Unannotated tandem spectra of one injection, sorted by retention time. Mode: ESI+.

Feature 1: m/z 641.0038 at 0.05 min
STRONG [above 25% of base peak]: 603.0181; 602.0200; 582.0165. WEAK [below 25%]: 420.9214.

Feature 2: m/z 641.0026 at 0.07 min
STRONG [above 25% of base peak]: 622.0345; 602.0209. WEAK [below 25%]: 603.0294; 518.0031; 135.0071.

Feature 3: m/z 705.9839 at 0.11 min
STRONG [above 25% of base peak]: 705.9814; 644.0099. WEAK [below 25%]: 677.9813; 645.0122; 622.0322; 603.0275; 602.0247.

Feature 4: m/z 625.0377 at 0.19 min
STRONG [above 25% of base peak]: 622.0286. WEAK [below 25%]: 623.0315; 558.0165; 540.0061; 477.9899.

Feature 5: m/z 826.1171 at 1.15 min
STRONG [above 25% of base peak]: 622.0291; 188.0713. WEAK [below 25%]: 623.0325; 249.0620; 205.0978; 189.0739; 146.0588.

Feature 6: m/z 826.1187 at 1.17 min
STRONG [above 25% of base peak]: 622.0284; 188.0715. WEAK [below 25%]: 623.0324; 205.0976; 189.0751.

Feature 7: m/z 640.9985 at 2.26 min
STRONG [above 25% of base peak]: 602.0226; 239.0035. WEAK [below 25%]: 134.9992.

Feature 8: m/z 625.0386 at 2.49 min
STRONG [above 25% of base peak]: 622.0291. WEAK [below 25%]: 623.0321; 558.0173; 540.0063; 477.9897.

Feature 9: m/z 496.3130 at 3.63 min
STRONG [above 25% of base peak]: 211.1448; 187.1079; 183.1486. WEAK [below 25%]: 496.3088; 310.2113; 230.1387; 212.1473; 197.1286; 169.1330; 70.0655.

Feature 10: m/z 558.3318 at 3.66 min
STRONG [above 25% of base peak]: 510.2861; 509.2854; 412.2281; 275.1724; 235.1209; 197.1289; 185.0924; 157.0975; 86.0983. WEAK [below 25%]: 298.1768.

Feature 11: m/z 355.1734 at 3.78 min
STRONG [above 25% of base peak]: 355.1725. WEAK [below 25%]: 353.1598; 203.1027; 203.0525; 150.0608; 129.1002; 120.0792; 114.0648; 110.0722; 84.0848.

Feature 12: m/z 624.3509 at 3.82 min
STRONG [above 25% of base peak]: 622.0289. WEAK [below 25%]: 558.0172; 540.0070; 477.9897.

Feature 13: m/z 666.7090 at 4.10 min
STRONG [above 25% of base peak]: 622.0293. WEAK [below 25%]: 623.0366; 340.1866; 246.1507; 230.1408; 227.1052; 211.1483; 199.1059; 133.0618; 129.1026.

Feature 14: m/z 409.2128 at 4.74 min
STRONG [above 25% of base peak]: 409.2121. WEAK [below 25%]: 391.1996; 361.1919; 261.1614; 243.1510; 213.1395; 199.1195; 131.0493; 107.0509; 103.0548.

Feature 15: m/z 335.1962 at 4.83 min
STRONG [above 25% of base peak]: 236.1280; 190.1239. WEAK [below 25%]: 237.1329; 202.1586; 191.1260; 160.1131; 134.1036; 133.1005.

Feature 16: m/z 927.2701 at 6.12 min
STRONG [above 25% of base peak]: 644.0132; 308.1260. WEAK [below 25%]: 922.2776; 645.0200; 444.1762; 326.1329; 309.1306; 244.0938; 135.0042.

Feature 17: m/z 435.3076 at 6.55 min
STRONG [above 25% of base peak]: 375.2767; 137.0457. WEAK [below 25%]: 376.2765; 239.2576; 238.2534; 138.0505.

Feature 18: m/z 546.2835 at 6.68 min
STRONG [above 25% of base peak]: 361.2748; 184.0733. WEAK [below 25%]: 362.2787; 203.1799; 185.0774; 173.0209; 133.1018; 129.0560; 119.0885; 93.0712.

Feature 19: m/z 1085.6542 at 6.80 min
STRONG [above 25% of base peak]: 544.3401; 184.0741. WEAK [below 25%]: 567.3249; 566.3226; 545.3442; 542.3213; 507.2489; 483.2476; 185.0777; 104.1073.

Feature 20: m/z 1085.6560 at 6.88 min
STRONG [above 25% of base peak]: 566.3227; 545.3446; 544.3403; 542.3200; 184.0738; 104.1074. WEAK [below 25%]: 567.3239; 543.3260; 507.2494; 483.2468.

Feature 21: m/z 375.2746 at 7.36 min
STRONG [above 25% of base peak]: 137.0455. WEAK [below 25%]: 360.3031; 346.2950; 121.0657; 114.0651; 110.0331.

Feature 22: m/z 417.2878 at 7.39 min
STRONG [above 25% of base peak]: 137.0464. WEAK [below 25%]: 417.2875; 321.1441; 221.0572; 184.0724; 146.9835; 138.0495.

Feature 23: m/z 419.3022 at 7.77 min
STRONG [above 25% of base peak]: 137.0456. WEAK [below 25%]: 297.2781; 296.2360.

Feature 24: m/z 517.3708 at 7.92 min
STRONG [above 25% of base peak]: 517.3707. WEAK [below 25%]: 454.3692; 184.0723; 135.0019; 104.1073.

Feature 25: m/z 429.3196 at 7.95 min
STRONG [above 25% of base peak]: 429.3184. WEAK [below 25%]: 328.2856; 311.2978; 282.2755; 184.0747; 90.9774.

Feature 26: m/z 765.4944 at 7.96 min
STRONG [above 25% of base peak]: 765.4954. WEAK [below 25%]: 185.0768; 184.0719; 135.0015.

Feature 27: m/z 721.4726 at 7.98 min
STRONG [above 25% of base peak]: 721.4712. WEAK [below 25%]: 341.3027; 184.0733; 135.0026.

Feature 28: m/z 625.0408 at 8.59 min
STRONG [above 25% of base peak]: 622.0288. WEAK [below 25%]: 623.0320; 558.0173; 540.0058; 477.9896.

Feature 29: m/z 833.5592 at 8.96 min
STRONG [above 25% of base peak]: 833.5629. WEAK [below 25%]: 778.6114; 689.6373; 688.6323; 655.6122; 654.6282; 631.5678; 576.5152; 185.0788; 184.0746.

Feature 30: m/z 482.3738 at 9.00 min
STRONG [above 25% of base peak]: 482.3737; 464.3611; 244.1473. WEAK [below 25%]: 465.3629; 438.3455; 282.1663; 245.1494; 237.1512; 237.1092; 147.0022.

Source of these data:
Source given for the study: food metagenome
Instrument: maXis
Study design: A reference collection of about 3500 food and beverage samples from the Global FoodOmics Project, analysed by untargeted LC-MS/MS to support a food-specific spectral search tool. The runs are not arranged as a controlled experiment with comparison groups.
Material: food and beverage
Method: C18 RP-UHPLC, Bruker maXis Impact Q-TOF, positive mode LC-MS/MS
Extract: ethanol
Project: Global Foodomics dataset 3500
